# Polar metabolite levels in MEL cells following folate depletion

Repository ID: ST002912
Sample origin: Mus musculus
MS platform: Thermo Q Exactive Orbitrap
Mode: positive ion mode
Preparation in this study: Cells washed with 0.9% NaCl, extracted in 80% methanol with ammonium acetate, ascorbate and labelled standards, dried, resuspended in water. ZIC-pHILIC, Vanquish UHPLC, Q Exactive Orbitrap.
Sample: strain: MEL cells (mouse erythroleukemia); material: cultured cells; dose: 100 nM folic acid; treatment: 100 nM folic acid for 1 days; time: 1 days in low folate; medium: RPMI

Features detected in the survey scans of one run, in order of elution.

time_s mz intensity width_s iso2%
8 153.051 5.5e4 86 -
10 156.102 5.8e4 59 -
13 126.128 7.2e4 64 -
23 208.934 5.6e4 56 -
25 112.087 6.1e4 13 -
32 155.107 5.6e4 77 -
44 74.099 5.3e4 6 -
50 236.164 5.3e4 52 -
62 209.154 5.6e4 42 -
77 112.087 1.0e5 6 -
77 648.462 7.1e4 86 -
77 122.071 5.8e4 7 -
77 145.097 5.7e4 28 -
77 314.269 5.3e4 4 -
78 136.022 6.4e4 25 -
87 140.082 5.6e4 9 -
90 237.196 3.6e5 46 -
90 159.157 6.0e4 74 -
90 182.190 5.3e4 39 -
93 339.345 4.0e5 7 -
93 272.138 6.7e4 5 -
95 912.571 7.3e5 6 -
95 311.258 6.0e5 6 -
95 821.530 5.3e5 6 -
95 313.273 4.5e5 6 -
95 862.556 4.5e5 6 -
95 814.561 4.3e5 6 -
95 549.488 3.0e5 3 -
95 388.292 2.6e5 3 -
95 680.477 2.5e5 6 -
95 337.273 2.2e5 6 -
95 363.289 1.9e5 6 -
95 341.305 1.6e5 3 -
95 492.405 9.0e4 4 -
95 518.493 8.8e4 3 -
95 325.273 8.7e4 4 -
95 387.289 3.9e5 6 -
96 869.371 7.4e5 7 -
96 603.534 6.1e5 10 -
96 749.528 6.0e5 10 -
96 87.174 5.3e5 7 -
96 930.604 4.9e5 7 -
96 882.598 4.3e5 9 -
96 575.503 4.2e5 7 -
96 79.838 2.9e5 9 -
96 536.503 2.8e5 6 -
96 369.351 2.0e5 13 -
96 510.488 1.6e5 4 -
96 304.299 1.5e5 5 -
96 316.211 1.5e5 4 -
96 473.362 1.2e5 6 -
97 801.618 7.3e5 17 -
97 722.510 7.1e5 14 -
97 748.522 6.6e5 6 -
97 84.395 6.5e5 23 -
97 87.509 6.3e5 24 -
97 86.951 6.0e5 6 -
97 928.590 5.6e5 10 -
97 731.573 4.9e5 7 -
97 684.202 4.8e5 9 -
97 538.163 4.4e5 5 6
97 82.728 3.0e5 9 -
97 548.394 2.8e5 7 -
97 371.101 2.8e5 10 -
97 92.620 2.6e5 7 -
97 502.347 2.1e5 6 -
97 489.692 1.7e5 4 -
97 520.355 1.7e5 7 -
97 520.508 1.5e5 6 -
98 537.166 6.2e5 6 -
98 533.718 1.8e5 9 -
98 519.043 1.4e5 9 -
98 504.366 8.8e4 7 -
98 526.360 6.8e4 7 -
98 519.711 5.5e4 7 -
99 752.556 7.7e5 17 -
99 798.598 6.9e5 16 -
99 721.555 6.5e5 14 -
99 704.554 6.4e5 10 -
99 83.067 6.1e5 6 -
99 87.287 5.7e5 11 -
99 628.194 5.7e5 7 -
99 84.506 5.5e5 13 -
99 84.061 5.4e5 7 -
99 78.503 5.3e5 6 -
99 89.618 5.2e5 9 -
99 84.731 5.2e5 10 -
99 862.628 5.2e5 13 -
99 828.552 5.1e5 7 -
99 85.846 5.0e5 6 -
99 801.582 4.8e5 7 -
99 878.571 4.7e5 9 -
99 554.175 4.6e5 7 -
99 693.525 4.5e5 19 -
99 714.506 4.3e5 11 -
99 538.519 4.0e5 16 -
99 85.842 3.9e5 7 -
99 90.066 3.9e5 10 -
99 81.617 3.9e5 11 -
99 826.595 3.7e5 11 -
99 81.169 3.5e5 14 -
99 85.622 3.3e5 9 -
99 86.727 3.3e5 10 -
99 82.842 3.1e5 6 -
99 805.614 2.9e5 6 -
99 517.388 2.8e5 10 -
99 434.169 2.3e5 6 -
99 86.726 2.1e5 6 -
99 493.353 2.0e5 4 -
99 474.345 2.0e5 11 -
99 470.350 1.8e5 4 -
99 463.378 1.8e5 4 -
99 546.373 1.8e5 4 -
99 427.313 1.7e5 9 -
99 510.436 1.7e5 4 -
100 796.582 7.6e5 10 -
100 84.619 7.3e5 36 -
100 743.541 7.2e5 14 -
100 751.543 6.2e5 17 -
100 820.583 5.7e5 10 -
100 489.357 5.7e5 13 -
100 740.556 5.6e5 10 -
100 91.742 5.1e5 9 -
100 664.527 5.0e5 13 -
100 798.562 4.1e5 7 -
100 723.514 3.9e5 9 -
100 429.372 3.6e5 7 -
100 87.063 3.4e5 7 -
100 83.063 3.1e5 10 -
100 519.377 3.0e5 6 -
100 485.354 2.2e5 4 -
100 416.267 2.1e5 4 -
100 460.294 1.8e5 6 -
100 540.447 1.8e5 10 -
100 356.227 1.8e5 10 -
100 505.035 1.7e5 4 -
100 508.188 1.7e5 7 -
101 463.130 8.7e4 10 -
101 413.266 7.5e4 7 -
101 471.339 5.3e4 9 -
102 726.541 7.5e5 9 -
102 729.525 7.4e5 14 -
102 804.609 6.6e5 13 -
102 364.342 6.2e5 4 -
102 800.577 6.1e5 11 -
102 793.555 5.9e5 14 -
102 184.073 5.5e5 26 -
102 754.571 5.5e5 9 -
102 726.505 5.2e5 7 -
102 424.363 5.0e5 13 -
102 859.602 4.9e5 9 -
102 82.951 4.8e5 13 -
102 79.952 4.5e5 9 -
102 482.405 4.2e5 15 -
102 660.488 3.7e5 11 -
102 700.491 3.5e5 9 -
102 389.112 2.9e5 7 -
102 82.843 2.9e5 7 -
102 354.336 2.5e5 16 -
102 421.231 2.3e5 3 -
102 502.373 2.1e5 11 -
102 543.430 2.1e5 6 -
102 410.374 1.9e5 11 -
102 480.157 1.9e5 4 -
102 319.284 1.8e5 4 -
102 392.373 1.8e5 7 -
102 256.175 1.5e5 4 -
102 417.357 1.9e5 11 -
102 449.326 6.6e4 4 -
102 480.368 5.6e4 7 -
102 478.351 5.6e4 9 -
102 448.338 5.5e4 7 -
103 650.474 6.8e5 11 -
103 616.462 6.8e5 6 -
103 750.567 4.8e5 6 -
103 419.372 3.7e5 9 -
103 468.389 3.5e5 14 -
103 171.149 3.1e5 9 -
103 426.342 3.1e5 11 -
103 452.394 2.7e5 19 -
103 532.384 2.6e5 13 -
103 335.010 2.6e5 7 -
103 513.419 2.5e5 4 -
103 416.239 2.3e5 11 -
103 409.280 2.0e5 14 -
103 533.385 2.0e5 9 -
103 466.409 1.8e5 4 -
103 400.396 1.8e5 6 -
103 432.368 1.7e5 7 -
103 297.082 1.7e5 6 -
103 401.285 1.6e5 3 -
103 459.349 1.6e5 4 -
103 471.372 1.5e5 3 -
103 542.426 4.2e5 9 -
103 512.415 4.0e5 11 -
103 414.320 2.4e5 9 -
103 527.434 7.6e4 14 -
103 320.315 5.8e4 14 -
105 572.436 6.2e5 11 -
105 528.410 5.8e5 10 -
